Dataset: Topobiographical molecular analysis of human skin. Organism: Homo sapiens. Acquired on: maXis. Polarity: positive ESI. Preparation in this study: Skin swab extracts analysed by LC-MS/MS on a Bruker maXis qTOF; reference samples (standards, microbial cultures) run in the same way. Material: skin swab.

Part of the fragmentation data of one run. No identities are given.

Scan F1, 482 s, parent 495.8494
493.8622 [317]
493.3627 [617]
492.8618 [999]
485.3520 [285]
484.8501 [615]
484.3480 [801]
272.1949 [262]
243.1741 [218]
173.1530 [343]
115.1111 [334]

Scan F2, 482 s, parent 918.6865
790.9906 [238]
789.9895 [742]
677.9742 [993]
565.9626 [394]
545.9554 [403]
453.9447 [335]
433.9437 [306]
341.9339 [257]
319.9317 [270]
311.2950 [999]

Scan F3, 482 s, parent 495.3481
429.2821 [179]
272.1961 [153]
243.1764 [355]
233.1738 [143]
231.1951 [498]
215.1562 [150]
214.1552 [671]
185.1339 [618]
173.1526 [999]
115.1119 [982]

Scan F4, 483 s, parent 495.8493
493.8645 [261]
493.3629 [822]
492.8618 [999]
485.3504 [209]
484.8503 [530]
484.3485 [677]
272.1969 [180]
243.1765 [313]
214.1553 [285]
173.1529 [331]

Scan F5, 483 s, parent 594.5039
579.4698 [103]
578.4716 [298]
577.4680 [999]
515.3932 [88]
353.3072 [132]
327.2050 [191]
296.3134 [99]
271.2653 [88]
221.1352 [129]
177.1114 [290]

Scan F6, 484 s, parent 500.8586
493.3387 [348]
492.8350 [703]
492.3324 [999]
365.1442 [486]
307.1005 [513]
281.1812 [399]
280.1874 [399]
191.0196 [313]
175.1316 [321]
173.1521 [382]

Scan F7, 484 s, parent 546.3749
544.3917 [107]
543.4017 [135]
471.3698 [104]
467.4105 [153]
466.4109 [693]
451.3857 [162]
450.3850 [362]
449.3826 [999]
239.1457 [141]
133.0842 [150]

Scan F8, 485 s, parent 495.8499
493.8643 [265]
493.3629 [792]
492.8616 [999]
485.3518 [247]
484.8498 [577]
484.3477 [713]
272.1956 [195]
243.1754 [287]
214.1547 [329]
173.1533 [324]

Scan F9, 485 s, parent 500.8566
252.1684 [417]
249.2014 [321]
247.0463 [374]
233.1785 [382]
231.1976 [321]
191.0247 [400]
189.0092 [469]
173.1536 [999]
160.9877 [478]
115.1139 [469]

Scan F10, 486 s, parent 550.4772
550.4711 [244]
534.4420 [238]
533.4432 [591]
472.3673 [405]
471.3653 [999]
467.4127 [135]
451.3885 [97]
450.3894 [156]
284.1740 [100]
283.1759 [217]

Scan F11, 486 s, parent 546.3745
544.4230 [90]
543.4250 [90]
533.4349 [121]
467.4138 [126]
466.4115 [404]
450.3859 [203]
449.3825 [999]
296.3218 [65]
239.1508 [70]
133.0835 [68]

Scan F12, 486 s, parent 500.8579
492.8378 [999]
492.3348 [949]
467.3647 [437]
367.1412 [387]
365.1447 [524]
251.0562 [387]
249.0655 [462]
247.0429 [524]
209.0257 [562]
173.1528 [724]

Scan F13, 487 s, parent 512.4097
510.4274 [717]
510.3344 [589]
493.4101 [896]
486.3639 [589]
479.8179 [589]
397.7604 [589]
297.2141 [871]
204.0858 [615]
202.1053 [563]
177.1078 [999]

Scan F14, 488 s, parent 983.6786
980.7153 [958]
751.3214 [791]
623.3262 [875]
617.3431 [625]
581.8416 [791]
574.3245 [833]
336.9937 [833]
281.2779 [999]

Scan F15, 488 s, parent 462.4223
447.3896 [51]
446.3918 [278]
445.3868 [999]
442.3596 [39]
423.3206 [54]
401.3589 [51]
196.1255 [69]
195.1217 [411]
177.1116 [61]
133.0844 [209]

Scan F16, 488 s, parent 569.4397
569.4312 [999]
566.9003 [88]
563.3959 [138]
561.9227 [118]
561.4209 [303]
560.9161 [258]
320.2487 [77]
264.1772 [79]
157.1222 [150]
109.1013 [77]

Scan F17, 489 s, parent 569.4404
563.8895 [200]
563.3887 [352]
561.9194 [268]
561.4202 [894]
560.9200 [999]
493.4103 [219]
290.7242 [131]
273.2060 [135]
215.1637 [152]
157.1223 [373]

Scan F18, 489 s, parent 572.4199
570.4333 [733]
569.9348 [999]
569.4308 [959]
563.8988 [391]
563.3896 [256]
561.4191 [654]
560.9180 [650]
493.4093 [338]
215.1629 [253]
157.1204 [463]

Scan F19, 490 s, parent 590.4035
515.3934 [96]
512.4328 [185]
511.4384 [250]
510.4329 [999]
495.4210 [82]
494.4151 [392]
493.4096 [587]
343.3165 [132]
330.2597 [112]
231.1701 [89]

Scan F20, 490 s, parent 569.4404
563.9003 [209]
563.3946 [324]
561.9197 [245]
561.4188 [710]
560.9164 [999]
319.7420 [118]
235.1599 [120]
215.1642 [150]
206.1375 [111]
157.1208 [371]

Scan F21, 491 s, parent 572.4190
570.4348 [284]
569.9327 [999]
569.4308 [434]
563.3991 [186]
562.4146 [200]
561.9175 [158]
561.4181 [340]
560.9172 [519]
493.4132 [148]
157.1210 [204]

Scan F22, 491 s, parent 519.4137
519.4080 [822]
516.3925 [229]
513.8704 [297]
513.3716 [490]
511.8985 [490]
511.3938 [887]
510.8925 [999]
243.1767 [237]
233.1729 [189]
173.1534 [257]

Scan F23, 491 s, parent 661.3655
661.3562 [999]
659.4732 [309]
653.4374 [85]
651.9692 [114]
651.4723 [97]
650.9667 [123]
542.4152 [112]
541.4089 [184]
341.3396 [96]
142.9382 [110]

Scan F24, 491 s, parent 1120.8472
686.4996 [621]
677.3568 [675]
623.3332 [756]
617.3539 [702]
463.6681 [621]
389.2904 [621]
331.2552 [702]
177.1659 [621]
157.1211 [918]
115.0741 [999]

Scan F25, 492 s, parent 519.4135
513.8661 [231]
513.3712 [321]
511.3936 [585]
510.8920 [999]
269.7204 [128]
241.1985 [169]
233.1730 [124]
231.1958 [133]
173.1537 [253]
115.1108 [171]

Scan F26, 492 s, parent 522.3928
520.4080 [402]
519.9067 [672]
519.4058 [633]
513.8677 [467]
513.3687 [770]
511.3942 [741]
510.8926 [999]
231.1963 [318]
173.1530 [515]
117.0889 [306]

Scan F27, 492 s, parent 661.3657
661.3565 [999]
659.4825 [184]
651.4692 [97]
542.4111 [55]
541.4049 [110]
493.3525 [43]
239.0851 [54]
195.0579 [40]
142.9384 [36]
133.0845 [41]

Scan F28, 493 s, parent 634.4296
629.4774 [125]
628.9500 [162]
559.4152 [148]
555.4604 [397]
554.4613 [999]
547.4265 [119]
537.4318 [185]
377.8014 [139]
221.1300 [142]
133.0873 [173]

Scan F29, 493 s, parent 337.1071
337.1045 [999]

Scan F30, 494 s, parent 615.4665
613.7483 [674]
613.3691 [558]
607.4354 [836]
606.9438 [999]
600.8530 [628]
558.8779 [581]
537.4280 [674]
400.3219 [558]
291.1867 [720]
278.2417 [558]

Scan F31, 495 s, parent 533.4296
533.4233 [933]
531.3372 [654]
530.8446 [757]
530.3747 [848]
530.3387 [999]
529.8693 [466]
524.9097 [624]
521.3571 [460]
173.1518 [345]
115.1128 [357]

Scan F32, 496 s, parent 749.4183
749.4088 [999]
330.2379 [210]
298.7403 [841]
272.1960 [214]
269.7214 [645]
233.1739 [266]
231.1945 [301]
212.1804 [224]
173.1527 [764]
115.1113 [322]

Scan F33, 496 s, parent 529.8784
526.3674 [261]
522.3509 [344]
521.8570 [628]
521.3564 [999]
363.1321 [225]
307.1003 [344]
305.0851 [217]
247.0491 [257]
173.1543 [375]
115.1107 [359]

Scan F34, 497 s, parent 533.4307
531.8420 [437]
531.3398 [995]
530.8395 [729]
530.3408 [999]
529.8676 [225]
522.3621 [341]
521.8520 [233]
249.0438 [337]
231.1898 [308]
173.1542 [458]

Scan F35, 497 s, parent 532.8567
531.3387 [711]
530.8391 [328]
530.3698 [999]
530.3391 [652]
529.8688 [714]
522.3574 [230]
521.8618 [283]
521.3554 [285]
231.1913 [227]
173.1511 [319]

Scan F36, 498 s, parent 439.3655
317.8108 [826]
289.2191 [826]
247.8819 [826]
217.1943 [792]
204.1511 [792]
199.1456 [792]
135.0811 [896]
109.1003 [826]
105.0650 [826]
94.0746 [999]

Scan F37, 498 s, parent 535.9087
533.9221 [416]
533.8495 [323]
533.4176 [508]
533.3455 [261]
532.8486 [999]
532.3443 [477]
525.4115 [155]
511.3877 [168]
232.1992 [159]
231.1969 [137]

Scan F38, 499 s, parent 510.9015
298.7394 [212]
272.1972 [130]
269.7193 [348]
243.1763 [152]
233.1747 [168]
231.1951 [250]
214.1555 [158]
173.1534 [999]
117.0905 [149]
115.1116 [290]

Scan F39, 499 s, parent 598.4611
596.5059 [539]
592.9113 [365]
592.4216 [357]
590.9476 [489]
590.4343 [292]
589.9378 [999]
579.4846 [277]
229.1855 [306]
157.1217 [496]
115.0750 [314]

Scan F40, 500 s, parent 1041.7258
1039.7844 [586]
1039.7362 [448]
1038.8586 [792]
1038.7855 [586]
1037.7896 [689]
1037.5454 [689]
862.4785 [654]
741.4415 [654]
284.0657 [999]
201.0186 [689]

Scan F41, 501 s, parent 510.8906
510.8911 [683]
298.7395 [147]
269.7181 [263]
233.1740 [238]
231.1945 [317]
214.1549 [162]
175.1323 [160]
173.1535 [999]
117.0908 [225]
115.1115 [297]

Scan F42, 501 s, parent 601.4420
599.4540 [390]
598.9509 [992]
598.4542 [999]
592.9168 [99]
592.4132 [131]
590.9406 [154]
590.4381 [205]
589.9357 [434]
233.1717 [90]
157.1212 [261]

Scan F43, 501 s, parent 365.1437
321.0157 [999]
204.0743 [999]
130.0793 [999]

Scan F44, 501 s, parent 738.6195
738.6085 [188]
721.5808 [101]
433.3531 [123]
361.2943 [136]
290.2424 [96]
289.2375 [470]
217.1776 [234]
173.1546 [91]
146.1260 [130]
145.1219 [999]

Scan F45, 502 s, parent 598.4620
596.5059 [365]
592.4156 [274]
591.4437 [169]
590.9427 [437]
590.4412 [999]
589.9401 [992]
290.7225 [246]
273.2054 [159]
157.1215 [661]
117.0902 [244]

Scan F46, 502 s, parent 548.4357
542.8908 [346]
542.3901 [393]
541.4202 [239]
540.9142 [222]
540.4141 [751]
539.9126 [999]
301.2152 [265]
299.2397 [222]
298.7427 [260]
173.1556 [572]

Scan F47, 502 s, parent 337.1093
337.1044 [999]
297.2944 [62]
225.1460 [59]
215.1320 [72]
135.0995 [72]
134.0961 [72]

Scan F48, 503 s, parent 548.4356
542.8927 [262]
542.3893 [571]
540.9120 [192]
540.4136 [814]
539.9107 [999]
269.7189 [196]
233.1733 [153]
231.1961 [181]
173.1525 [281]
115.1106 [162]

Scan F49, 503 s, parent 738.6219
722.5699 [182]
721.5812 [185]
505.4090 [174]
433.3507 [174]
290.2354 [142]
289.2358 [498]
217.1782 [307]
173.1533 [313]
146.1257 [128]
145.1224 [999]

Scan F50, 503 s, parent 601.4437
599.4537 [542]
598.9523 [985]
598.4514 [999]
592.9133 [140]
592.4173 [156]
590.9435 [140]
590.4433 [378]
589.9374 [548]
233.1751 [232]
157.1211 [370]

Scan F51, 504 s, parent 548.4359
542.8900 [157]
542.3897 [232]
540.9145 [193]
540.4138 [625]
539.9116 [999]
298.7386 [146]
269.7194 [124]
173.1530 [297]
117.0911 [156]
115.1116 [148]

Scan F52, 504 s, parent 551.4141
549.4285 [408]
548.9277 [999]
548.4256 [790]
542.8920 [311]
542.3899 [311]
540.9136 [477]
540.4144 [630]
539.9120 [736]
231.1936 [243]
173.1534 [359]

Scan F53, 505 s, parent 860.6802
858.6541 [999]
857.6118 [823]
845.6491 [568]
843.6467 [940]
681.5338 [490]
546.0689 [490]
513.3691 [509]
407.3134 [627]
241.1974 [470]
173.1539 [509]

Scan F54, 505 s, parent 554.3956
552.4082 [159]
551.9074 [558]
551.4064 [999]
550.9053 [589]
543.3925 [156]
542.8932 [192]
542.3893 [199]
243.1769 [101]
173.1529 [111]
115.1121 [87]

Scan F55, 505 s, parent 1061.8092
407.3013 [165]
347.2776 [342]
289.2361 [252]
249.2018 [205]
232.2003 [145]
231.1964 [944]
173.1531 [999]
157.1236 [161]
115.1108 [350]
101.0954 [153]

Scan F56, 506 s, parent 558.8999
554.4137 [225]
553.9278 [444]
550.8770 [901]
550.3781 [999]
367.2503 [268]
309.2066 [304]
251.1613 [378]
231.1957 [463]
173.1527 [286]
117.0900 [238]

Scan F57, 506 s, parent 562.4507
560.8569 [661]
560.3804 [686]
559.8789 [762]
559.3734 [889]
558.8912 [720]
554.4311 [669]
553.9218 [508]
550.8771 [491]
173.1526 [999]
117.0914 [491]

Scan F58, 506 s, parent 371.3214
369.4258 [999]
369.3682 [76]
369.1043 [51]
368.4234 [653]
364.6640 [49]
241.1018 [49]
147.0649 [53]
130.0577 [85]
129.0547 [87]
101.0623 [136]

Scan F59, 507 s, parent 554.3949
552.4081 [216]
551.9075 [668]
551.4060 [999]
550.9039 [635]
543.3932 [188]
542.8916 [189]
542.3903 [218]
243.1750 [94]
214.1548 [111]
173.1533 [161]

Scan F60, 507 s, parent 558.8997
554.4330 [120]
553.9248 [146]
551.3757 [250]
550.8783 [585]
550.3773 [999]
280.1858 [134]
251.1613 [224]
233.1740 [141]
231.1972 [123]
173.1532 [206]

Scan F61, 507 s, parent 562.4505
560.8567 [577]
560.3839 [572]
559.8851 [999]
559.3669 [716]
558.8901 [855]
554.4276 [572]
553.9279 [832]
550.8787 [450]
550.3850 [561]
173.1525 [583]

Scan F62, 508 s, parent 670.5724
618.5178 [566]
617.5137 [999]
600.5065 [350]
599.5038 [291]
553.8769 [173]
355.2817 [283]
338.2787 [370]
337.2688 [743]
263.2280 [193]
261.2174 [181]

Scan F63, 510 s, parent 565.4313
563.4446 [495]
562.9437 [999]
562.8687 [273]
562.4413 [491]
562.3660 [435]
561.8714 [373]
554.9365 [118]
554.4304 [211]
553.9285 [115]
542.3870 [129]

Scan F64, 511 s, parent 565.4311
563.4475 [487]
562.9434 [999]
562.8746 [381]
562.4396 [760]
562.3679 [415]
561.8720 [437]
554.9284 [200]
553.9261 [223]
173.1534 [206]
115.1107 [167]

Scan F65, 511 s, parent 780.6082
777.5187 [319]
538.4536 [247]
257.2466 [247]
233.1753 [566]
231.1972 [422]
173.1526 [999]
146.1116 [257]
117.0896 [906]
115.1115 [268]
115.0753 [268]

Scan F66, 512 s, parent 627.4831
625.9371 [317]
624.9526 [365]
619.9643 [504]
619.4614 [560]
618.9644 [999]
553.3829 [317]
175.1303 [455]
157.1211 [787]
115.0765 [309]
99.0788 [341]

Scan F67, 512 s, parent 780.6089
772.0851 [338]
553.3806 [283]
407.2990 [236]
289.2413 [297]
233.1720 [236]
173.1540 [783]
159.1387 [236]
117.0900 [371]
116.1172 [257]
115.1107 [999]

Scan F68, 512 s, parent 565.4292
563.4484 [372]
562.9467 [999]
562.8724 [269]
562.4399 [589]
562.3719 [450]
561.8704 [312]
554.4280 [335]
553.9243 [165]
540.4138 [185]
173.1533 [133]

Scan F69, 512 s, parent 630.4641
628.4772 [781]
627.9747 [999]
627.4722 [924]
621.4359 [342]
619.9701 [160]
619.4553 [215]
618.9602 [292]
553.8905 [152]
553.3823 [138]
157.1208 [243]

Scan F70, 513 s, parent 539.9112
539.9130 [875]
298.7401 [273]
269.7196 [420]
243.1758 [200]
233.1745 [365]
231.1940 [473]
214.1551 [250]
173.1537 [999]
117.0912 [290]
115.1112 [435]

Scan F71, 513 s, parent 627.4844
625.4489 [325]
624.9438 [350]
621.9310 [375]
621.4408 [662]
619.9624 [780]
619.4614 [818]
618.9572 [999]
348.7663 [331]
157.1225 [961]
117.0899 [393]

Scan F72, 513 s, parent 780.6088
772.5887 [288]
772.0714 [293]
712.5432 [207]
289.2346 [263]
233.1759 [232]
231.1939 [586]
175.1320 [444]
173.1537 [999]
117.0904 [540]
115.1116 [545]

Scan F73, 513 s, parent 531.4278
465.3383 [121]
407.2993 [202]
349.2570 [214]
291.2149 [276]
233.1740 [548]
231.1951 [217]
175.1324 [347]
173.1533 [999]
117.0912 [290]
115.1108 [317]

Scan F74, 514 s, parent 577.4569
571.9083 [196]
571.4092 [196]
570.4361 [171]
569.4346 [561]
568.9321 [999]
269.7206 [231]
233.1728 [195]
231.1941 [158]
175.1312 [162]
173.1534 [220]

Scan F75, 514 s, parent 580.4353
578.4491 [432]
577.9465 [999]
577.4472 [694]
571.9120 [169]
571.4127 [186]
569.9395 [128]
569.4360 [467]
568.9308 [292]
173.1536 [228]
117.0889 [120]

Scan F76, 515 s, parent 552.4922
536.4601 [347]
535.4544 [999]
272.1939 [225]
243.1744 [358]
231.1948 [275]
214.1540 [962]
185.1348 [303]
174.1553 [221]
173.1538 [650]
115.1109 [321]

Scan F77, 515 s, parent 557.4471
555.4935 [244]
555.3917 [283]
554.8861 [378]
554.4935 [462]
554.3855 [999]
553.8798 [875]
537.4567 [288]
233.1725 [249]
173.1529 [452]
115.0749 [288]

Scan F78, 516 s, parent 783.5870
781.5975 [557]
781.0952 [999]
780.5942 [807]
772.5905 [49]
269.7186 [30]
231.1942 [51]
173.1529 [159]
117.0891 [42]
115.1115 [82]
115.0738 [35]

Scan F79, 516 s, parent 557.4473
554.4826 [261]
554.3834 [333]
553.8814 [541]
550.8779 [193]
291.2127 [308]
233.1719 [548]
175.1337 [333]
173.1529 [999]
117.0895 [322]
115.1111 [351]

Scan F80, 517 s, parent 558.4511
349.2581 [210]
291.2178 [217]
233.1733 [628]
175.1318 [999]
174.1552 [197]
173.1536 [638]
159.1322 [180]
117.0913 [969]
115.1101 [200]
115.0730 [200]

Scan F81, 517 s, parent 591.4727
589.4096 [999]
588.9081 [247]
588.4127 [654]
587.9100 [711]
583.9513 [278]
583.4537 [206]
582.9571 [211]
289.2375 [201]
247.0403 [216]
173.1550 [263]

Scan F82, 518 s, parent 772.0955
349.2599 [214]
347.2798 [275]
327.7611 [374]
269.7195 [323]
233.1760 [228]
231.1942 [489]
175.1340 [303]
173.1533 [999]
117.0909 [418]
115.1110 [466]

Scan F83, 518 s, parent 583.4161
581.4298 [221]
580.9263 [704]
580.4262 [999]
579.9237 [661]
572.4127 [63]
571.9132 [187]
571.4103 [110]
243.1747 [109]
214.1543 [130]
173.1521 [124]

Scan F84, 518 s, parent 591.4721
589.8807 [459]
589.4093 [556]
588.9133 [999]
588.4120 [812]
587.9137 [410]
583.4486 [471]
582.9476 [451]
579.8951 [288]
173.1546 [374]
115.1103 [309]

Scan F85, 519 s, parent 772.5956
327.7570 [203]
298.7406 [319]
289.2402 [258]
270.2213 [212]
269.7210 [222]
233.1725 [352]
231.1946 [613]
173.1538 [999]
117.0888 [398]
115.1107 [203]

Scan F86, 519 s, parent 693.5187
691.4723 [999]
662.4346 [839]
582.9113 [839]
582.3736 [759]
397.2530 [759]
287.1366 [879]
269.7188 [879]
226.0988 [919]
117.0880 [759]
115.0702 [959]

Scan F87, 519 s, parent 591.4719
589.9099 [294]
589.3879 [630]
588.9113 [999]
588.4128 [951]
587.9102 [663]
583.4511 [315]
582.9468 [681]
568.9368 [291]
173.1523 [273]
115.1118 [339]

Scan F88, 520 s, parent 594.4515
592.4678 [786]
591.9656 [999]
591.4627 [979]
591.3904 [353]
590.8911 [199]
583.4526 [175]
582.9488 [161]
569.4355 [112]
173.1528 [173]
115.1111 [146]

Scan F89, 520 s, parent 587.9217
587.9130 [999]
582.9520 [64]
580.4002 [45]
579.8980 [123]
579.3964 [161]
309.2079 [39]
251.1640 [43]
231.1934 [53]
173.1524 [81]
115.1127 [78]

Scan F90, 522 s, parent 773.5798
298.7401 [341]
272.2041 [316]
269.7189 [534]
233.1744 [405]
231.1945 [636]
214.1539 [262]
175.1320 [540]
173.1535 [999]
117.0906 [794]
115.1115 [379]

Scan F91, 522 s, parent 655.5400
637.5379 [156]
620.5292 [226]
619.5285 [489]
602.5197 [377]
601.5193 [820]
357.3002 [220]
340.2935 [220]
339.2884 [999]
337.2736 [623]
263.2369 [171]

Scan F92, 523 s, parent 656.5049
638.5428 [233]
620.5286 [217]
619.5276 [733]
602.5209 [277]
601.5196 [613]
582.9094 [204]
582.4031 [222]
340.2909 [263]
339.2880 [999]
337.2729 [938]

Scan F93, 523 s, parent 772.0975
582.4011 [216]
327.7625 [213]
289.2369 [240]
269.7197 [173]
233.1741 [263]
231.1966 [518]
173.1530 [999]
117.0900 [280]
115.1120 [305]
115.0753 [171]

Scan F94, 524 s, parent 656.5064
648.4824 [773]
647.9773 [698]
619.5212 [657]
582.9059 [623]
582.4022 [999]
355.2853 [568]
339.2876 [807]
337.2715 [698]
263.2331 [513]
157.1206 [595]

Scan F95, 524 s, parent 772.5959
582.4003 [336]
356.7823 [311]
298.7377 [482]
289.2356 [379]
269.7202 [363]
233.1745 [382]
231.1954 [685]
173.1532 [999]
117.0907 [363]
115.1111 [276]

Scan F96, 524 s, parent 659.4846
657.4960 [482]
656.9952 [819]
656.4914 [999]
650.9562 [145]
650.4540 [123]
648.4791 [145]
647.9774 [145]
495.2666 [123]
215.1639 [125]
157.1222 [190]

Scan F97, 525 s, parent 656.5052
653.9645 [235]
648.4816 [560]
647.9853 [999]
636.5298 [235]
582.3961 [487]
355.2838 [262]
339.2899 [293]
157.1228 [565]
117.0902 [398]
115.0757 [282]

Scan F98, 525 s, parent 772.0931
327.7603 [295]
298.7392 [569]
289.2379 [213]
269.7201 [274]
233.1724 [221]
231.1957 [649]
175.1316 [345]
173.1537 [999]
117.0911 [293]
115.1120 [349]

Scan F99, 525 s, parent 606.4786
600.4254 [653]
598.9613 [162]
598.4529 [712]
597.9552 [999]
568.9337 [175]
327.7553 [330]
175.1350 [241]
173.1534 [283]
117.0918 [231]
115.1109 [204]

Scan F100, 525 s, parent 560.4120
349.2572 [317]
291.2182 [355]
233.1746 [567]
231.1946 [492]
175.1327 [488]
174.1530 [194]
173.1530 [999]
117.0903 [647]
115.1106 [528]
115.0744 [200]

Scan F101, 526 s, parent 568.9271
568.9330 [999]
298.7393 [220]
289.2372 [153]
269.7187 [295]
243.1764 [141]
233.1741 [199]
231.1947 [238]
173.1537 [708]
117.0907 [218]
115.1112 [319]

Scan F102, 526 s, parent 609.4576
607.4692 [491]
606.9680 [999]
606.4684 [924]
600.4332 [173]
598.9564 [175]
598.4560 [314]
597.9549 [362]
231.1955 [99]
173.1539 [187]
115.1115 [97]

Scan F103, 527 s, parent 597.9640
357.2823 [273]
301.2127 [273]
298.7398 [346]
272.1978 [247]
270.2209 [277]
269.7172 [391]
231.1939 [695]
173.1525 [999]
117.0915 [304]
115.1118 [349]

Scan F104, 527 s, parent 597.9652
347.2785 [180]
327.7617 [221]
298.7401 [358]
272.1937 [212]
269.7184 [402]
233.1746 [377]
231.1947 [290]
175.1343 [268]
173.1522 [999]
115.1115 [416]

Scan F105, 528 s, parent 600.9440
598.9580 [627]
598.4546 [999]
597.9551 [732]
269.7175 [346]
243.1751 [271]
233.1741 [337]
231.1938 [718]
173.1534 [747]
117.0890 [283]
115.1121 [468]

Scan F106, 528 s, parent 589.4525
582.9510 [152]
579.3922 [181]
291.2147 [279]
289.2319 [137]
233.1728 [355]
231.1957 [222]
175.1316 [379]
173.1532 [999]
117.0901 [244]
115.1111 [334]

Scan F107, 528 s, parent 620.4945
618.9152 [320]
618.4333 [721]
617.9366 [550]
617.4321 [999]
616.9265 [529]
612.4710 [475]
611.9658 [785]
173.1531 [289]
117.0911 [246]
115.1118 [315]

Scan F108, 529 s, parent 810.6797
793.6355 [160]
506.4113 [115]
434.3611 [128]
433.3512 [251]
361.2931 [162]
290.2417 [199]
289.2363 [447]
217.1782 [379]
146.1275 [212]
145.1216 [999]

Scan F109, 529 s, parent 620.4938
620.4847 [999]
618.9108 [55]
618.4205 [80]
617.9350 [270]
617.4335 [291]
616.9334 [272]
612.4702 [115]
611.9749 [91]
117.0914 [53]
115.1111 [60]

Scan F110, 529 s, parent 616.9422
613.9330 [397]
613.4278 [607]
612.4751 [266]
611.9697 [332]
608.9196 [476]
608.4169 [999]
251.1573 [288]
231.1918 [292]
173.1513 [737]
115.1104 [258]

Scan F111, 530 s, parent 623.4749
621.4836 [404]
620.9857 [999]
620.9155 [102]
620.4847 [679]
620.4103 [153]
619.9089 [124]
612.4738 [86]
611.9593 [104]
231.1911 [76]
173.1522 [105]

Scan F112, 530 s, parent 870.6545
868.6618 [490]
868.1567 [999]
867.6544 [825]
786.0472 [82]
611.9180 [93]
231.1913 [105]
175.1344 [98]
173.1524 [386]
117.0920 [123]
115.1125 [77]

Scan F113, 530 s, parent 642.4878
640.4157 [203]
634.9794 [191]
634.4802 [118]
612.4327 [227]
611.9265 [634]
611.4222 [999]
597.9440 [110]
327.7509 [106]
269.7140 [106]
251.1572 [97]

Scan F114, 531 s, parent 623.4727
621.4861 [650]
620.9844 [999]
620.9086 [107]
620.4838 [846]
620.4100 [147]
619.9103 [175]
611.9701 [66]
597.9573 [65]
173.1525 [82]
115.1105 [62]

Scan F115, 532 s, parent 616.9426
613.9316 [477]
613.4266 [979]
612.9260 [461]
611.9673 [740]
608.9219 [643]
608.4158 [999]
231.1938 [408]
173.1542 [894]
117.0917 [344]
115.1108 [445]

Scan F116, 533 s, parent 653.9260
639.5541 [157]
621.5452 [180]
611.9241 [136]
611.4239 [94]
604.5384 [54]
603.5355 [312]
340.2926 [98]
339.2893 [999]
265.2515 [113]
247.2422 [49]

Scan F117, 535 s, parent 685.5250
685.5147 [999]
682.8839 [157]
681.8899 [157]
678.0122 [96]
677.0036 [108]
612.9219 [110]
612.4316 [331]
611.9287 [486]
611.4246 [464]
157.1194 [187]

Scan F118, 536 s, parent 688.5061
686.5184 [386]
686.0139 [805]
685.5154 [999]
678.0040 [120]
677.5029 [83]
676.9979 [78]
612.4272 [83]
611.9301 [236]
611.4249 [256]
157.1213 [160]
